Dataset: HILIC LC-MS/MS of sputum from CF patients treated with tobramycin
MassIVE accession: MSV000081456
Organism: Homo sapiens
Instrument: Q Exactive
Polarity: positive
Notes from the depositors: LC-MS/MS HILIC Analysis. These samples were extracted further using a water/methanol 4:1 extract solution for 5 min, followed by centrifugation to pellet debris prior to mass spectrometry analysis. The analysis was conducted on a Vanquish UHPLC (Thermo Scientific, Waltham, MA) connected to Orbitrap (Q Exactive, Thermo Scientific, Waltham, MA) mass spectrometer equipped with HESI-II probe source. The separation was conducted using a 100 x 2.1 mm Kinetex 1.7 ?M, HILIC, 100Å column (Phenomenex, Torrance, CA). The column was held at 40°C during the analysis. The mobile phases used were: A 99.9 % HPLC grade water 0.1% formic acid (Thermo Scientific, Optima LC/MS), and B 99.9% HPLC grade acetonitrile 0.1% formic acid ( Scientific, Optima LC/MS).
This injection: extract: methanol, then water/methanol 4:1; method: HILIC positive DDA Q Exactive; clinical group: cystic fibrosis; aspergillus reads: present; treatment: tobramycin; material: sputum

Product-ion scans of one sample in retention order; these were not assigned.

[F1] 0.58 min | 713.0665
88.0635 <9>; 90.0607 <4>;
177.0434 <84>; 179.0404 <100>;
181.0375 <19>; 230.0466 <4>;
232.0435 <9>; 234.0413 <3>;
283.0493 <37>; 285.0464 <99>;
286.0449 <3>; 287.0432 <58>;
289.0403 <8>; 336.0527 <14>;
338.0497 <50>; 340.0474 <41>;
342.0447 <9>

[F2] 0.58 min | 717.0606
88.0636 <10>; 90.0605 <7>;
177.0434 <38>; 179.0405 <98>;
181.0375 <56>; 183.0344 <7>;
196.0668 <3>; 232.0425 <7>;
234.0402 <6>; 283.0491 <10>;
285.0463 <57>; 287.0434 <100>;
288.0420 <4>; 289.0403 <50>;
291.0367 <7>; 338.0497 <22>;
340.0474 <49>; 342.0444 <42>;
344.0420 <9>

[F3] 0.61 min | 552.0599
88.0638 <20>; 177.0437 <93>;
179.0404 <100>; 181.0377 <11>;
251.2937 <5>; 283.0483 <40>;
285.0464 <91>; 287.0432 <41>;
289.0409 <5>; 307.1120 <5>;
336.0537 <9>; 338.0500 <49>;
340.0476 <34>; 342.0432 <6>

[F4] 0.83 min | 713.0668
88.0636 <10>; 90.0605 <4>;
177.0434 <84>; 179.0405 <92>;
181.0375 <20>; 230.0461 <6>;
232.0435 <9>; 234.0405 <4>;
283.0493 <43>; 285.0464 <100>;
287.0435 <59>; 289.0408 <7>;
336.0524 <14>; 338.0498 <50>;
340.0473 <44>; 342.0445 <8>

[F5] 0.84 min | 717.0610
88.0635 <10>; 90.0608 <8>;
177.0434 <42>; 179.0405 <100>;
181.0375 <54>; 183.0346 <7>;
232.0440 <8>; 234.0413 <6>;
283.0502 <9>; 285.0465 <58>;
287.0435 <95>; 289.0403 <48>;
290.0014 <5>; 291.0378 <9>;
338.0493 <24>; 340.0474 <53>;
342.0447 <45>; 344.0414 <9>

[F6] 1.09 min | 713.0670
88.0636 <12>; 90.0607 <4>;
177.0434 <84>; 179.0404 <95>;
181.0374 <21>; 230.0465 <4>;
232.0435 <7>; 283.0493 <42>;
285.0463 <100>; 287.0433 <54>;
289.0404 <6>; 336.0525 <15>;
338.0497 <50>; 340.0475 <43>;
342.0451 <8>

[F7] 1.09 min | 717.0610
88.0635 <11>; 90.0606 <6>;
177.0433 <42>; 179.0405 <100>;
181.0375 <66>; 183.0348 <8>;
232.0440 <7>; 234.0409 <6>;
283.0489 <10>; 285.0464 <68>;
287.0435 <96>; 289.0404 <49>;
291.0379 <7>; 338.0497 <19>;
340.0477 <53>; 342.0445 <44>;
344.0416 <11>

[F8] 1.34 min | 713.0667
88.0634 <10>; 90.0607 <5>;
177.0434 <83>; 179.0405 <92>;
181.0374 <18>; 196.0673 <3>;
230.0463 <5>; 232.0434 <9>;
283.0494 <39>; 285.0463 <100>;
287.0436 <54>; 289.0407 <7>;
336.0531 <15>; 338.0496 <51>;
340.0472 <43>; 342.0446 <8>

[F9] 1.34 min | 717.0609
88.0637 <11>; 90.0606 <7>;
177.0435 <41>; 179.0405 <100>;
181.0375 <61>; 183.0347 <5>;
196.0667 <4>; 232.0440 <6>;
234.0407 <6>; 283.0488 <9>;
285.0463 <60>; 287.0435 <95>;
289.0404 <46>; 291.0379 <7>;
338.0496 <22>; 340.0477 <52>;
342.0446 <35>; 344.0408 <10>

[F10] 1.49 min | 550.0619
88.0636 <9>; 169.0160 <10>;
177.0435 <100>; 179.0410 <38>;
283.0493 <55>; 285.0479 <18>;
287.0463 <10>; 336.0540 <14>;
338.0501 <16>; 453.2370 <10>;
503.0920 <10>; 532.3143 <10>;
547.6779 <10>

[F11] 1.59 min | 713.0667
88.0636 <10>; 90.0607 <4>;
177.0434 <84>; 179.0405 <100>;
181.0375 <22>; 230.0458 <5>;
232.0439 <8>; 234.0403 <4>;
283.0494 <42>; 285.0464 <99>;
287.0434 <55>; 289.0397 <8>;
336.0531 <16>; 338.0497 <55>;
340.0474 <46>; 342.0443 <9>

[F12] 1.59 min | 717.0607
88.0636 <10>; 90.0608 <7>;
177.0434 <41>; 179.0405 <100>;
181.0374 <58>; 183.0345 <7>;
232.0435 <6>; 234.0408 <6>;
283.0495 <10>; 285.0463 <60>;
287.0435 <95>; 288.0415 <3>;
289.0404 <46>; 291.0374 <7>;
338.0499 <19>; 340.0473 <50>;
342.0444 <38>; 344.0410 <10>

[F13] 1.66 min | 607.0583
83.0706 <4>; 88.0637 <7>;
153.8851 <5>; 159.8688 <5>;
177.0434 <61>; 179.0405 <100>;
181.0382 <12>; 224.1648 <6>;
232.0458 <7>; 283.0503 <23>;
285.0469 <62>; 287.0435 <49>;
289.0421 <18>; 338.0512 <24>;
340.0474 <44>; 342.0455 <20>;
393.0524 <6>; 395.0495 <6>;
477.8387 <5>; 597.1138 <6>

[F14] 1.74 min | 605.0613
84.9696 <4>; 88.0638 <7>;
170.8282 <4>; 177.0434 <100>;
179.0403 <95>; 181.0376 <17>;
283.0493 <46>; 285.0460 <84>;
287.0437 <44>; 336.0526 <28>;
338.0493 <58>; 340.0466 <34>;
391.0533 <6>

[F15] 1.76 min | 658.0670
88.0635 <10>; 119.0394 <6>;
176.0999 <6>; 177.0435 <83>;
179.0409 <81>; 181.0365 <7>;
227.1997 <26>; 237.2899 <7>;
263.2748 <7>; 283.0487 <60>;
285.0461 <100>; 287.0439 <34>;
336.0529 <25>; 338.0484 <63>;
340.0486 <11>; 586.1638 <7>

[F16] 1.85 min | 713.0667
88.0636 <11>; 90.0605 <4>;
177.0434 <82>; 179.0405 <100>;
181.0374 <22>; 230.0464 <6>;
232.0438 <8>; 234.0412 <3>;
283.0494 <44>; 285.0462 <100>;
287.0435 <57>; 289.0409 <6>;
336.0528 <14>; 338.0497 <51>;
339.0475 <3>; 340.0474 <42>;
342.0445 <9>

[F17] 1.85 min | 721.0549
88.0639 <4>; 90.0610 <7>;
135.9103 <4>; 142.1827 <4>;
143.9304 <4>; 162.1372 <5>;
177.0429 <9>; 179.0403 <80>;
181.0376 <90>; 183.0347 <22>;
285.0457 <17>; 287.0432 <79>;
289.0406 <100>; 291.0376 <53>;
340.0475 <20>; 342.0443 <52>;
344.0411 <32>

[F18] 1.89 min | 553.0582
87.9564 <4>; 88.0637 <9>;
132.8214 <5>; 167.2121 <5>;
177.0436 <64>; 179.0406 <100>;
181.0376 <30>; 210.7698 <5>;
283.0492 <21>; 285.0457 <57>;
287.0432 <44>; 289.0407 <10>;
336.0543 <8>; 338.0482 <34>;
340.0465 <41>; 342.0442 <9>;
453.2480 <5>

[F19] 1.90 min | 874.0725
177.0430 <59>; 179.0408 <70>;
181.0374 <26>; 231.8795 <13>;
232.0435 <9>; 283.0497 <29>;
285.0454 <90>; 287.0427 <50>;
336.0524 <27>; 338.0490 <100>;
339.0512 <32>; 340.0472 <93>;
341.0467 <10>; 342.0443 <32>;
391.0541 <26>; 392.0516 <37>;
393.0513 <53>; 394.0503 <28>;
395.0498 <26>; 444.0553 <12>;
446.0533 <27>; 448.0533 <9>

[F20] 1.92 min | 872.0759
177.0432 <64>; 179.0404 <66>;
181.0369 <12>; 233.8759 <6>;
283.0499 <52>; 285.0468 <71>;
287.0436 <27>; 336.0535 <52>;
338.0504 <100>; 339.0489 <31>;
340.0473 <55>; 389.0565 <7>;
391.0536 <44>; 392.0533 <28>;
393.0513 <22>; 395.0454 <7>;
444.0552 <12>; 446.0544 <25>;
563.3267 <6>; 672.9315 <6>;
711.0704 <7>; 713.0677 <7>

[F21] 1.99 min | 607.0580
88.0637 <10>; 177.0436 <79>;
179.0404 <100>; 181.0378 <30>;
193.8941 <4>; 239.9356 <6>;
283.0493 <24>; 285.0463 <82>;
287.0438 <62>; 289.0405 <7>;
320.8731 <5>; 338.0503 <50>;
340.0461 <52>; 342.0463 <22>;
391.0545 <7>; 393.0501 <6>;
399.3039 <5>; 436.3989 <5>;
447.3468 <6>; 577.9489 <4>;
583.4533 <5>

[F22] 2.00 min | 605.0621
88.0636 <14>; 141.9385 <3>;
177.0436 <100>; 179.0405 <80>;
181.0379 <16>; 232.0437 <7>;
233.7473 <4>; 249.8192 <4>;
283.0495 <43>; 285.0466 <86>;
287.0444 <44>; 318.2490 <4>;
336.0507 <28>; 338.0497 <50>;
340.0479 <37>; 342.0440 <6>;
391.0535 <5>; 430.9353 <4>;
569.3799 <5>

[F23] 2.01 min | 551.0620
78.1007 <3>; 80.8811 <4>;
88.0636 <6>; 126.0623 <4>;
177.0435 <100>; 179.0404 <78>;
181.0372 <8>; 283.0504 <27>;
285.0467 <59>; 287.0443 <30>;
314.9983 <4>; 327.0433 <3>;
336.0527 <18>; 338.0488 <34>;
340.0479 <19>; 366.9083 <4>;
391.0544 <6>; 415.7434 <4>;
418.8360 <4>; 536.6672 <4>

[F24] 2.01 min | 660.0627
83.0097 <4>; 88.0638 <20>;
99.9208 <6>; 104.0852 <5>;
177.0433 <88>; 179.0405 <100>;
181.0377 <24>; 283.0494 <35>;
285.0467 <77>; 287.0446 <57>;
336.0517 <7>; 338.0490 <31>;
340.0488 <37>; 342.0417 <7>;
383.6726 <6>

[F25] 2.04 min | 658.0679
88.0634 <11>; 177.0434 <100>;
179.0405 <71>; 181.0374 <7>;
283.0499 <49>; 285.0467 <81>;
287.0435 <34>; 336.0531 <22>;
337.0579 <7>; 338.0508 <45>;
340.0486 <26>; 414.4489 <5>

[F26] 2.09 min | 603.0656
88.0636 <7>; 100.0707 <6>;
177.0436 <100>; 179.0407 <38>;
230.0473 <5>; 283.0500 <58>;
285.0463 <55>; 287.0454 <6>;
336.0546 <36>; 336.0903 <8>;
338.0498 <32>; 340.0498 <7>;
351.1407 <5>; 389.0533 <6>;
391.0503 <7>; 427.6943 <6>

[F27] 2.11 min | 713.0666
88.0635 <11>; 90.0606 <4>;
177.0434 <83>; 179.0405 <97>;
181.0374 <22>; 230.0471 <4>;
232.0437 <9>; 234.0409 <3>;
283.0495 <39>; 285.0463 <100>;
287.0435 <62>; 289.0401 <8>;
336.0522 <14>; 338.0497 <51>;
340.0473 <43>; 342.0446 <9>

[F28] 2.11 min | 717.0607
88.0635 <9>; 90.0605 <7>;
177.0434 <44>; 179.0405 <100>;
181.0374 <61>; 183.0348 <7>;
196.0670 <3>; 232.0431 <7>;
234.0410 <6>; 283.0498 <9>;
285.0464 <58>; 287.0434 <95>;
289.0403 <47>; 291.0364 <6>;
338.0498 <21>; 340.0472 <48>;
342.0442 <40>; 344.0417 <10>

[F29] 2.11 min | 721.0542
88.0636 <6>; 90.0606 <8>;
177.0435 <17>; 179.0406 <78>;
181.0375 <100>; 183.0345 <27>;
196.1615 <3>; 285.0469 <17>;
287.0435 <71>; 289.0407 <85>;
291.0383 <29>; 340.0471 <20>;
342.0429 <53>; 344.0422 <34>;
346.0385 <6>; 371.6600 <3>;
443.2408 <4>; 535.3459 <4>;
611.4543 <4>

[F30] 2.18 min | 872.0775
177.0435 <81>; 179.0405 <86>;
231.8789 <20>; 233.8759 <17>;
283.0492 <51>; 285.0463 <81>;
287.0449 <39>; 289.0403 <9>;
336.0526 <46>; 337.0509 <17>;
338.0498 <100>; 339.0471 <47>;
340.0473 <68>; 342.0440 <9>;
389.0534 <10>; 390.0571 <10>;
391.0523 <48>; 392.0518 <39>;
393.0513 <55>; 444.0558 <26>;
446.0531 <29>; 711.0670 <18>

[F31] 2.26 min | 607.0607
88.0637 <13>; 90.0608 <4>;
177.0434 <69>; 179.0405 <100>;
181.0374 <36>; 232.0437 <4>;
283.0496 <28>; 285.0464 <65>;
287.0435 <69>; 289.0407 <19>;
298.7445 <3>; 336.0529 <13>;
338.0489 <47>; 340.0475 <58>;
342.0444 <21>; 393.0497 <6>;
395.0471 <4>; 446.0536 <5>;
522.1877 <4>; 559.6140 <3>

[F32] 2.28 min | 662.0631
88.0637 <21>; 118.0373 <6>;
148.8295 <7>; 153.9577 <6>;
177.0436 <59>; 179.0405 <100>;
180.0384 <7>; 181.0376 <45>;
234.0409 <8>; 283.0486 <11>;
285.0460 <67>; 287.0435 <72>;
289.0407 <25>; 338.0502 <29>;
340.0467 <49>; 342.0443 <22>;
448.3452 <7>; 585.3842 <6>

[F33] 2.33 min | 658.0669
88.0638 <17>; 177.0433 <100>;
179.0403 <92>; 181.0369 <6>;
283.0495 <67>; 284.0566 <6>;
285.0461 <99>; 287.0441 <33>;
308.7659 <5>; 336.0531 <34>;
338.0500 <60>; 339.0515 <5>;
340.0460 <35>; 575.3358 <5>

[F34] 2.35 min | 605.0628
88.0636 <17>; 177.0435 <100>;
179.0406 <76>; 181.0377 <14>;
232.0442 <9>; 283.0494 <55>;
285.0464 <93>; 287.0441 <44>;
289.0417 <4>; 336.0518 <26>;
338.0497 <67>; 340.0472 <41>;
342.0451 <9>; 391.0531 <11>;
393.0499 <5>; 444.0562 <4>;
446.0527 <4>; 447.3487 <4>

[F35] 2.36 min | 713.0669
88.0636 <11>; 177.0434 <92>;
179.0405 <97>; 181.0374 <22>;
230.0471 <7>; 232.0436 <10>;
234.0410 <4>; 283.0493 <41>;
285.0464 <100>; 286.0451 <3>;
287.0434 <57>; 289.0408 <8>;
336.0533 <17>; 338.0497 <56>;
339.0492 <4>; 340.0474 <48>;
342.0453 <8>

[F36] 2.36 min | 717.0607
88.0635 <10>; 90.0606 <6>;
177.0435 <37>; 179.0405 <100>;
181.0375 <56>; 183.0348 <7>;
232.0440 <6>; 234.0401 <6>;
283.0497 <9>; 285.0463 <53>;
287.0435 <89>; 289.0404 <42>;
291.0372 <7>; 338.0497 <20>;
340.0473 <47>; 342.0444 <38>;
344.0420 <10>

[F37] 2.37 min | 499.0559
88.0636 <32>; 90.0607 <9>;
177.0436 <95>; 179.0404 <100>;
181.0376 <20>; 248.1576 <5>;
285.0478 <8>; 287.0437 <7>;
312.1023 <5>; 338.0486 <6>;
359.2375 <5>; 359.8651 <5>;
379.3920 <6>; 469.3134 <6>

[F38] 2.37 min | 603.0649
88.0637 <16>; 177.0433 <100>;
179.0406 <53>; 181.0376 <5>;
230.0462 <5>; 232.0435 <4>;
283.0493 <79>; 285.0462 <68>;
287.0435 <10>; 336.0522 <45>;
338.0503 <40>; 340.0480 <15>;
389.0565 <5>; 391.0540 <12>;
507.8374 <4>

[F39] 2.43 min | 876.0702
177.0435 <35>; 179.0405 <62>;
181.0378 <30>; 231.8784 <14>;
233.8759 <21>; 283.0481 <13>;
285.0464 <52>; 287.0433 <58>;
289.0404 <19>; 336.0524 <14>;
338.0496 <56>; 339.0482 <22>;
340.0474 <100>; 341.0463 <26>;
342.0443 <44>; 344.0418 <13>;
392.0518 <22>; 393.0505 <46>;
394.0498 <18>; 395.0463 <27>;
446.0542 <15>; 448.0518 <16>

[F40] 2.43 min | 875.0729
177.0434 <66>; 179.0404 <91>;
181.0375 <32>; 231.8785 <17>;
233.8759 <26>; 283.0501 <25>;
285.0461 <72>; 287.0434 <60>;
289.0417 <23>; 336.0530 <16>;
338.0493 <69>; 339.0472 <40>;
340.0471 <100>; 341.0479 <17>;
342.0450 <46>; 391.0536 <32>;
392.0519 <28>; 393.0507 <62>;
394.0489 <27>; 395.0471 <27>;
446.0537 <27>; 448.0492 <20>

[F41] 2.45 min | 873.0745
177.0434 <69>; 179.0404 <58>;
181.0376 <17>; 231.8787 <18>;
233.8758 <19>; 283.0495 <30>;
285.0462 <86>; 287.0435 <44>;
289.0393 <14>; 336.0525 <30>;
338.0494 <100>; 339.0479 <35>;
340.0475 <77>; 342.0438 <20>;
391.0528 <38>; 392.0517 <40>;
393.0501 <51>; 394.0491 <11>;
395.0472 <14>; 444.0558 <12>;
446.0539 <24>; 713.0664 <12>

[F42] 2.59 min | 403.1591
117.0548 <4>; 136.0618 <100>;
137.0461 <12>; 137.0659 <7>;
152.0568 <12>; 252.1093 <28>;
253.1119 <4>

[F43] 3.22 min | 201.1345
116.9747 <3>; 131.9741 <16>;
132.9694 <16>; 143.0815 <100>;
144.0850 <11>; 149.9854 <7>;
150.9802 <4>; 178.9744 <4>

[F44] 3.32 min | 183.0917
86.0962 <3>; 90.9477 <3>;
104.1069 <78>; 113.1071 <3>;
113.9636 <52>; 131.9742 <21>;
139.1229 <3>; 141.9585 <8>;
159.9693 <11>; 183.0916 <100>

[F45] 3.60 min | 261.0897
197.0920 <100>; 198.0961 <14>;
261.0901 <3>

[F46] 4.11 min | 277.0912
132.0065 <34>; 132.9902 <16>;
150.0170 <9>; 156.0066 <21>;
173.0330 <100>; 174.0167 <5>;
174.0328 <4>; 191.0435 <44>;
192.0425 <5>; 213.9233 <5>;
219.0387 <21>

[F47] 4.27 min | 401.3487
240.2320 <100>; 241.2354 <20>;
343.2955 <10>; 344.2986 <3>

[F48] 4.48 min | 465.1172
93.9531 <3>; 176.0658 <100>;
236.2009 <3>; 329.1436 <18>;
374.3929 <4>; 397.1292 <17>

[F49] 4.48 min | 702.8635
90.9766 <41>; 158.9642 <52>;
226.9515 <100>; 227.9555 <5>;
294.9385 <6>; 362.9266 <19>;
430.9139 <6>

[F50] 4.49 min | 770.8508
90.9766 <33>; 158.9641 <50>;
226.9515 <100>; 227.9544 <4>;
362.9261 <19>; 430.9133 <11>

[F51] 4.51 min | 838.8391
90.9766 <25>; 158.9639 <40>;
176.0659 <8>; 226.9515 <100>;
227.9546 <6>; 294.9387 <5>;
362.9265 <25>; 430.9127 <16>

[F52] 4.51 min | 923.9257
90.9767 <3>; 176.0657 <100>;
177.0690 <4>; 226.9521 <12>;
312.0396 <54>; 448.0176 <4>;
515.9949 <3>

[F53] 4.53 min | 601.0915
176.0658 <100>; 177.0689 <9>;
194.0223 <5>; 329.1423 <14>;
397.1295 <29>; 398.1324 <5>

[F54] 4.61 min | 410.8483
122.9245 <100>; 190.9119 <15>;
192.0399 <12>; 206.8860 <5>;
208.0133 <8>

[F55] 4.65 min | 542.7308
122.9245 <100>; 206.8859 <69>;
208.0141 <4>; 290.8470 <25>

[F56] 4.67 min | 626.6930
122.9245 <100>; 206.8858 <89>;
208.0148 <6>; 261.8664 <4>;
290.8467 <52>; 573.9504 <4>

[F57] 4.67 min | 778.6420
122.9246 <100>; 145.1236 <6>;
206.8855 <84>; 233.9959 <6>;
274.8740 <13>; 290.8461 <58>;
467.2442 <7>

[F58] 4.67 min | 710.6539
100.9355 <6>; 122.9245 <97>;
206.8856 <100>; 290.8461 <68>;
457.6576 <8>; 622.0168 <7>

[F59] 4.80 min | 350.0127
112.0505 <100>; 156.0143 <26>;
178.0613 <3>; 238.9683 <4>;
306.0480 <13>; 350.0106 <17>

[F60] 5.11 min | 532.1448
81.0337 <19>; 112.0506 <100>;
113.0540 <5>; 116.0707 <11>

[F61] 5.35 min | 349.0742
81.0337 <13>; 82.0368 <5>;
136.0615 <3>; 152.0567 <100>;
153.0614 <73>; 154.0620 <4>

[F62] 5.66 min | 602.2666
86.0965 <18>; 166.0866 <5>;
181.0604 <8>; 183.1492 <92>;
211.1444 <50>; 212.1466 <6>;
217.0830 <9>; 245.0759 <18>;
261.1439 <23>; 358.1976 <100>;
359.1992 <19>; 368.3993 <6>;
546.7236 <6>

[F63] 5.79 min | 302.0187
90.9475 <5>; 97.0762 <5>;
99.0917 <10>; 112.0995 <100>;
113.1027 <4>; 114.9351 <3>;
115.9793 <4>; 116.9508 <4>;
156.9817 <4>; 162.0085 <3>;
171.0218 <3>; 172.0290 <5>;
174.0082 <4>; 186.0452 <11>;
188.0010 <3>; 212.0245 <4>;
217.0262 <18>; 229.9983 <6>;
243.0060 <10>; 255.9539 <4>;
256.9487 <11>; 302.0184 <18>
